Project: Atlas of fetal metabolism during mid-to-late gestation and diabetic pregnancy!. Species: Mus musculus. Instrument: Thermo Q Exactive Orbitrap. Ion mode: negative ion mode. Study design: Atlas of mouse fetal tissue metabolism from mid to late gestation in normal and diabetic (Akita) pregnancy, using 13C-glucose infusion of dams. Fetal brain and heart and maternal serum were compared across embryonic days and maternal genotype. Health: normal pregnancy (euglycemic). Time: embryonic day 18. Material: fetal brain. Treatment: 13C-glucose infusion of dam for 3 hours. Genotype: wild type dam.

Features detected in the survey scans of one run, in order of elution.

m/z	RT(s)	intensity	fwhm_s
114.0171	644	3.7e4	24
233.0050	644	2.9e4	24
214.9945	644	2.8e4	21
88.0102	644	2.5e4	27
610.0864	644	2.5e4	14
213.9914	644	2.4e4	24
522.9383	644	2.4e4	20
310.9768	644	2.3e4	27
86.0311	644	2.3e4	27
298.0019	644	2.1e4	21
374.9751	644	1.9e4	14
308.9767	644	1.8e4	34
373.9711	644	1.8e4	17
217.0142	644	1.6e4	21
158.9232	644	1.5e4	27
144.0648	644	1.4e4	499
246.9757	644	1.1e4	17
322.9305	644	1.0e4	17
547.9336	644	9.0e3	17
366.0245	648	1.3e5	17
230.9982	648	7.5e4	24
213.0000	648	6.0e4	27
192.0123	648	3.7e4	27
193.0532	648	3.3e4	27
192.0495	648	3.2e4	27
607.0763	648	3.1e4	21
182.5080	648	2.9e4	14
293.9959	648	2.8e4	27
215.0072	648	2.8e4	24
232.0016	648	2.6e4	21
214.0034	648	2.5e4	24
252.9803	648	2.2e4	34
234.9822	648	2.2e4	24
561.9728	648	2.1e4	20
191.0323	648	1.7e4	24
310.9651	648	1.4e4	21
193.0131	648	1.4e4	24
214.9850	648	1.3e4	21
143.0108	648	1.2e4	130
182.9416	648	1.1e4	52
